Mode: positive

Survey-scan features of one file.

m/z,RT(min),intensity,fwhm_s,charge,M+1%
186.958,5.77,7.6e1,12,-,-
143.040,5.77,3.0e1,12,-,-
154.988,5.78,3.7e1,5,-,-
128.953,5.87,8.2e1,4,-,-
467.073,5.90,2.9e1,9,-,-
451.076,5.91,1.2e2,7,-,-
252.108,5.91,8.4e1,8,-,-
532.048,5.91,6.7e1,4,-,-
534.039,5.91,3.4e1,7,-,-
399.163,5.91,3.3e1,6,-,-
398.165,5.92,1.4e2,7,-,-
414.156,5.92,7.1e1,3,-,-
138.127,5.92,4.7e1,6,-,-
111.984,5.92,4.0e1,13,-,-
532.041,5.93,6.8e1,6,-,-
414.164,5.93,6.6e1,6,-,-
218.104,5.93,5.3e1,6,-,-
138.130,5.93,5.3e1,3,-,-
171.993,5.93,2.9e1,8,-,-
202.126,5.94,1.0e2,6,-,-
130.965,5.98,9.0e1,5,-,-
635.272,5.98,7.9e1,5,1,49
325.110,6.01,4.1e1,6,-,-
355.119,6.02,2.9e1,6,-,-
635.264,6.03,6.2e1,2,-,-
143.039,6.05,2.9e1,6,-,-
111.986,6.07,3.3e1,8,-,-
154.993,6.08,3.5e1,10,-,-
149.955,6.10,3.4e1,15,-,-
102.013,6.11,4.7e1,13,-,-
159.965,6.16,2.9e1,18,-,-
186.958,6.17,8.2e1,18,-,-
154.988,6.21,3.8e1,4,-,-
130.967,6.26,1.1e2,117,-,-
128.952,6.26,8.8e1,110,-,-
102.015,6.27,5.4e1,11,-,-
575.175,6.27,5.9e1,7,-,-
115.966,6.27,2.9e1,40,-,-
143.040,6.33,3.9e1,20,-,-
543.211,6.36,3.1e1,10,1,42
141.962,6.39,8.0e1,5,-,-
149.954,6.39,3.9e1,16,-,-
154.985,6.42,3.6e1,6,-,-
182.983,6.54,3.0e1,4,-,-
149.956,6.55,3.7e1,6,-,-
141.962,6.59,6.8e1,5,1,19
112.016,6.60,4.3e1,63,-,-
154.989,6.67,4.2e1,13,-,-
149.954,6.68,4.5e1,25,-,-
141.962,6.71,7.0e1,3,-,-
647.271,6.71,4.2e1,10,1,46
143.039,6.77,2.9e1,21,-,-
115.965,6.81,2.8e1,27,-,-
143.041,6.84,3.4e1,4,-,-
182.972,6.84,3.2e1,4,-,-
130.008,6.89,7.9e1,138,-,-
169.978,6.93,3.1e1,36,-,-
159.968,6.94,2.9e1,6,-,-
154.989,6.95,4.8e1,25,-,-
141.960,6.97,8.0e1,46,-,-
128.952,6.98,9.5e1,25,-,-
169.979,7.03,3.3e1,12,-,-
171.993,7.03,2.9e1,26,-,-
149.951,7.09,4.7e1,3,-,-
143.040,7.12,3.2e1,14,-,-
186.957,7.15,1.1e2,64,-,-
163.039,7.22,3.8e1,4,-,-
149.954,7.26,4.6e1,6,-,-
154.987,7.33,5.1e1,3,-,-
186.956,7.35,9.6e1,36,-,-
102.014,7.37,5.4e1,84,-,-
169.979,7.42,3.5e1,17,-,-
171.994,7.44,3.5e1,7,-,-
115.966,7.44,3.4e1,25,-,-
111.984,7.45,4.9e1,61,-,-
154.989,7.45,4.7e1,8,-,-
158.003,7.51,1.1e2,174,-,-
156.974,7.58,2.9e1,3,-,-
169.977,7.65,3.0e1,6,-,-
143.040,7.66,3.3e1,44,-,-
159.965,7.66,3.1e1,12,-,-
141.961,7.69,7.2e1,47,-,-
154.993,7.69,4.5e1,14,-,-
169.977,7.77,3.4e1,4,-,-
139.988,7.77,3.0e1,38,-,-
154.988,7.79,5.1e1,18,-,-
149.954,7.79,4.5e1,43,-,-
159.969,7.81,3.0e1,3,-,-
158.002,7.84,1.0e2,8,-,-
102.016,7.87,3.6e1,2,-,-
159.965,7.90,3.1e1,6,-,-
102.014,7.93,4.4e1,15,-,-
169.978,7.97,3.0e1,8,-,-
182.984,7.97,3.1e1,5,-,-
130.009,8.01,8.2e1,74,-,-
482.218,8.01,3.9e1,11,1,29
151.953,8.08,2.9e1,41,-,-
154.990,8.10,5.3e1,7,-,-
169.979,8.16,3.3e1,18,-,-
159.966,8.19,3.2e1,20,-,-
115.966,8.22,3.0e1,24,-,-
228.195,8.24,5.5e1,18,-,-
141.959,8.31,6.2e1,4,-,-
102.013,8.31,4.2e1,11,-,-
186.958,8.34,1.0e2,51,-,-
111.984,8.34,4.0e1,16,-,-
128.952,8.36,9.7e1,125,-,-
141.960,8.40,6.5e1,10,-,-
102.013,8.41,4.2e1,4,-,-
158.003,8.44,1.0e2,67,-,-
139.985,8.47,3.0e1,6,-,-
159.969,8.52,2.9e1,14,-,-
111.982,8.53,3.9e1,7,-,-
171.994,8.53,3.2e1,8,-,-
154.989,8.56,4.4e1,15,-,-
141.961,8.57,7.2e1,9,-,-
139.990,8.57,3.0e1,6,-,-
158.005,8.58,9.9e1,6,-,-
130.008,8.63,8.0e1,15,-,-
115.965,8.64,3.4e1,38,-,-
171.992,8.68,3.3e1,13,-,-
186.958,8.71,1.0e2,60,-,-
130.008,8.74,8.4e1,202,-,-
139.986,8.74,3.1e1,9,-,-
130.967,8.81,1.1e2,130,-,-
111.984,8.81,4.5e1,29,-,-
102.015,8.82,4.6e1,12,-,-
154.992,8.82,4.0e1,3,-,-
169.978,8.84,3.3e1,46,-,-
154.990,8.88,3.8e1,8,-,-
151.952,8.88,3.4e1,10,-,-
149.955,8.90,5.5e1,4,-,-
171.994,8.91,3.3e1,2,-,-
121.065,8.92,9.2e1,13,-,-
409.162,8.92,7.0e1,17,-,-
466.226,8.92,5.8e1,3,-,-
281.104,8.92,4.9e1,6,-,-
404.206,8.93,1.6e2,8,-,-
130.010,8.93,6.6e1,8,-,-
369.164,8.93,4.2e1,6,1,32
281.100,8.93,3.9e1,17,-,-
487.097,8.93,2.9e1,5,-,-
105.070,8.94,1.4e2,15,-,-
432.238,8.94,1.1e2,6,-,-
267.124,8.94,9.6e1,5,1,22
474.249,8.94,8.9e1,5,1,42
790.378,8.94,6.8e1,7,1,53
425.135,8.94,4.8e1,8,-,-
389.182,8.96,6.0e1,5,-,-
466.220,8.96,5.0e1,12,-,-
149.952,8.96,4.6e1,4,-,-
433.248,8.96,3.7e1,7,-,-
419.224,8.96,7.1e1,25,-,-
267.121,8.98,6.8e1,7,-,-
486.095,8.99,4.6e1,2,-,-
158.003,9.06,1.2e2,234,-,-
267.123,9.08,6.6e1,15,-,-
389.184,9.10,4.7e1,11,-,-
425.138,9.10,3.6e1,4,-,-
486.098,9.12,2.8e1,5,-,-
171.992,9.18,3.1e1,11,-,-
389.190,9.19,3.2e1,9,-,-
474.251,9.20,5.6e1,6,-,-
111.987,9.20,3.4e1,9,-,-
151.952,9.21,3.2e1,18,-,-
139.987,9.21,3.1e1,16,-,-
288.294,9.23,4.8e1,6,-,-
154.991,9.25,4.4e1,19,-,-
111.982,9.27,3.9e1,16,-,-
242.284,9.28,6.6e1,4,-,-
288.288,9.28,4.2e1,6,-,-
404.203,9.29,4.6e1,10,-,-
466.217,9.31,3.5e1,5,-,-
186.955,9.32,7.5e1,4,-,-
388.184,9.33,1.5e2,11,-,-
419.228,9.33,5.5e1,10,-,-
432.238,9.34,6.5e1,4,-,-
389.184,9.37,3.1e1,5,-,-
466.226,9.38,2.8e1,6,-,-
474.252,9.39,4.8e1,8,-,-
432.234,9.39,6.9e1,8,-,-
267.121,9.39,3.7e1,4,-,-
149.956,9.43,6.2e1,5,-,-
432.239,9.43,4.7e1,3,-,-
186.955,9.45,9.3e1,4,-,-
111.984,9.45,4.1e1,29,-,-
149.954,9.47,7.1e1,44,-,-
151.953,9.47,4.4e1,22,-,-
139.990,9.50,3.5e1,10,-,-
288.288,9.50,5.4e1,11,-,-
154.987,9.51,4.4e1,6,-,-
242.283,9.51,4.2e1,5,-,-
102.013,9.51,4.1e1,6,-,-
153.955,9.52,3.1e1,8,-,-
186.959,9.53,9.7e1,14,-,-
169.975,9.58,3.3e1,4,-,-
242.284,9.61,4.6e1,15,-,-
121.960,9.61,3.0e1,75,-,-
171.989,9.61,2.9e1,8,-,-
288.289,9.68,3.7e1,10,-,-
102.012,9.69,3.5e1,8,-,-
102.016,9.77,3.8e1,4,-,-
151.955,9.78,4.5e1,6,-,-
184.984,9.78,3.1e1,7,-,-
169.981,9.79,3.2e1,7,-,-
154.992,9.82,3.8e1,8,-,-
102.012,9.83,3.2e1,3,-,-
153.953,9.84,4.4e1,6,-,-
171.991,9.86,2.9e1,16,-,-
139.990,9.90,3.7e1,3,-,-
151.952,9.92,3.4e1,6,-,-
154.988,9.95,3.7e1,6,-,-
111.986,9.97,3.2e1,14,-,-
141.960,9.98,7.0e1,33,-,-
111.982,9.98,3.3e1,5,-,-
186.958,9.99,7.9e1,9,-,-
184.985,10.00,3.5e1,5,-,-
135.117,10.00,5.1e1,28,-,-
151.951,10.01,3.3e1,4,-,-
337.235,10.02,3.9e1,9,-,-
191.182,10.03,5.4e1,4,-,-
346.296,10.06,8.2e1,12,-,-
103.508,10.09,3.0e1,5,-,-
141.962,10.11,5.3e1,11,-,-
154.990,10.11,4.3e1,8,-,-
153.953,10.11,3.7e1,15,-,-
390.325,10.14,4.2e1,8,-,-
141.959,10.18,5.8e1,9,-,-
346.291,10.23,6.2e1,4,-,-
111.986,10.27,2.9e1,5,-,-
139.989,10.27,4.4e1,31,-,-
297.242,10.29,2.8e1,7,-,-
354.286,10.31,6.4e1,31,-,-
102.013,10.31,3.5e1,10,-,-
111.983,10.31,3.0e1,11,-,-
141.960,10.35,5.5e1,7,-,-
184.986,10.35,3.6e1,7,-,-
104.506,10.35,2.8e1,57,-,-
153.952,10.37,3.6e1,5,-,-
186.958,10.38,7.9e1,44,-,-
368.303,10.38,2.9e1,7,-,-
102.019,10.39,4.2e1,7,-,-
101.071,10.41,3.0e1,9,-,-
128.952,10.46,6.6e1,19,-,-
153.951,10.46,4.0e1,6,-,-
100.509,10.46,3.1e1,62,-,-
346.295,10.49,5.4e1,8,-,-
139.987,10.50,3.6e1,7,-,-
141.963,10.52,5.8e1,8,-,-
153.952,10.60,3.8e1,16,-,-
151.952,10.60,4.2e1,39,-,-
141.959,10.62,6.1e1,11,-,-
111.984,10.62,3.5e1,9,-,-
139.989,10.65,3.8e1,14,-,-
102.013,10.65,2.9e1,11,-,-
154.988,10.66,3.9e1,12,-,-
184.986,10.67,3.6e1,17,-,-
354.284,10.68,5.4e1,7,-,-
141.958,10.71,4.4e1,9,-,-
151.954,10.74,4.4e1,4,-,-
141.963,10.77,5.4e1,4,-,-
130.965,10.80,5.3e1,3,-,-
139.992,10.80,3.9e1,3,-,-
354.285,10.81,5.9e1,11,-,-
128.952,10.81,5.9e1,60,-,-
184.981,10.82,3.8e1,5,-,-
110.018,10.85,5.8e1,399,-,-
153.953,10.85,3.5e1,5,-,-
171.984,10.85,2.9e1,7,-,-
141.962,10.86,5.6e1,11,-,-
154.991,10.87,3.6e1,4,-,-
151.951,10.89,4.9e1,12,-,-
182.968,10.93,4.5e1,5,-,-
186.960,10.95,6.9e1,6,-,-
200.200,10.96,4.3e1,11,-,-
125.962,10.96,2.9e1,7,-,-
121.959,10.99,3.6e1,32,-,-
115.966,11.04,3.0e1,50,-,-
130.970,11.06,6.2e1,8,-,-
154.994,11.06,3.1e1,4,-,-
141.961,11.13,5.1e1,4,-,-
186.960,11.15,6.7e1,9,-,-
153.952,11.16,4.0e1,23,-,-
182.969,11.22,5.2e1,4,-,-
141.965,11.23,5.5e1,5,-,-
200.200,11.25,3.0e1,13,-,-
143.961,11.25,2.9e1,6,-,-
186.961,11.30,6.3e1,5,-,-
184.986,11.31,3.9e1,4,-,-
154.991,11.35,3.5e1,9,-,-
335.279,11.41,3.7e1,13,-,-
141.961,11.42,5.7e1,27,-,-
186.963,11.43,6.2e1,21,-,-
154.989,11.43,3.5e1,4,-,-
121.957,11.45,2.9e1,5,-,-
139.989,11.50,5.5e1,41,-,-
153.951,11.50,4.1e1,9,-,-
154.988,11.53,3.6e1,5,-,-
104.506,11.55,3.3e1,56,-,-
184.986,11.56,4.1e1,10,-,-
128.955,11.57,3.8e1,4,-,-
616.461,11.66,3.5e1,3,-,-
186.960,11.70,5.2e1,4,-,-
115.967,11.74,4.1e1,13,-,-
141.962,11.74,4.0e1,3,-,-
143.962,11.74,3.1e1,11,-,-
366.321,11.74,3.0e1,3,-,-
528.413,11.75,7.2e1,7,-,-
366.319,11.76,4.7e1,10,-,-
130.968,11.77,3.4e1,4,-,-
572.438,11.78,5.3e1,11,-,-
529.421,11.78,2.9e1,5,-,-
113.964,11.79,5.3e1,5,-,-
542.428,11.80,3.3e1,12,-,-
423.334,11.83,3.3e1,4,-,-
291.249,11.83,3.0e1,5,-,-
141.960,11.84,5.0e1,29,-,-
130.966,11.84,3.8e1,24,-,-
529.411,11.84,3.1e1,8,-,-
291.255,11.91,3.3e1,8,-,-
153.951,11.92,4.0e1,13,-,-
529.419,11.92,2.9e1,4,-,-
572.434,11.93,6.5e1,11,-,-
335.276,11.93,6.1e1,6,-,-
104.508,11.93,2.8e1,2,-,-
139.987,11.94,4.9e1,4,-,-
154.992,11.96,3.2e1,4,-,-
401.287,11.97,4.2e1,10,-,-
528.410,11.97,1.0e2,19,-,-
140.995,11.97,3.0e1,5,-,-
141.984,11.97,2.9e1,4,-,-
440.361,11.98,1.0e2,5,-,-
396.328,11.98,6.2e1,14,-,-
445.309,11.99,2.9e1,15,-,-
154.981,12.00,3.4e1,4,-,-
572.440,12.01,6.6e1,4,-,-
158.965,12.02,8.0e1,7,-,-
128.953,12.02,3.3e1,33,-,-
423.331,12.04,4.5e1,11,-,-
143.963,12.04,3.4e1,7,-,-
154.989,12.04,3.1e1,4,-,-
529.419,12.08,3.4e1,7,-,-
467.354,12.08,3.5e1,5,-,-
454.376,12.09,6.6e1,14,-,-
616.466,12.09,5.1e1,35,-,-
586.454,12.10,3.6e1,14,-,-
572.437,12.11,8.9e1,13,-,-
498.399,12.12,5.9e1,14,-,-
660.491,12.12,3.9e1,17,-,-
291.256,12.12,3.0e1,8,-,-
379.304,12.13,5.9e1,28,-,-
153.953,12.13,4.4e1,7,-,-
542.428,12.14,4.9e1,17,-,-
139.924,12.14,3.0e1,7,-,-
186.966,12.15,6.3e1,8,-,-
485.393,12.15,3.7e1,5,-,-
349.293,12.15,3.4e1,9,-,-
335.279,12.20,7.2e1,24,-,-
573.445,12.20,2.9e1,7,-,-
186.961,12.21,4.9e1,6,-,-
586.447,12.22,3.3e1,10,-,-
130.963,12.22,2.9e1,5,-,-
528.411,12.23,1.3e2,17,1,38
335.283,12.24,6.9e1,6,-,-
441.362,12.24,3.5e1,9,-,-
498.400,12.25,6.7e1,9,-,-
542.428,12.27,3.8e1,3,-,-
424.350,12.27,3.5e1,16,-,-
291.256,12.27,3.3e1,5,-,-
454.374,12.28,7.5e1,18,1,41
379.305,12.28,6.4e1,9,-,-
366.321,12.28,5.5e1,22,1,35
445.311,12.28,3.9e1,8,-,-
154.981,12.29,4.2e1,5,-,-
357.259,12.29,3.7e1,11,-,-
440.357,12.30,1.3e2,40,1,30
396.332,12.30,7.4e1,22,-,-
184.987,12.30,5.8e1,9,-,-
423.335,12.30,4.5e1,15,-,-
410.348,12.30,7.2e1,18,1,30
182.964,12.30,5.3e1,4,-,-
401.287,12.31,4.6e1,15,-,-
336.294,12.31,3.0e1,9,-,-
366.317,12.32,4.3e1,11,-,-
528.412,12.33,6.5e1,37,-,-
380.323,12.34,4.6e1,7,-,-
154.978,12.35,4.3e1,5,-,-
445.316,12.35,2.8e1,6,-,-
141.958,12.40,5.0e1,10,-,-
139.929,12.40,3.2e1,5,-,-
277.180,12.41,3.7e1,12,-,-
542.421,12.41,3.3e1,9,-,-
468.390,12.41,3.3e1,7,-,-
182.965,12.43,5.3e1,3,-,-
556.445,12.43,3.9e1,11,-,-
600.475,12.44,3.2e1,4,-,-
498.402,12.45,3.5e1,4,-,-
130.966,12.46,3.1e1,25,-,-
401.288,12.46,3.1e1,17,-,-
101.071,12.47,4.7e1,30,-,-
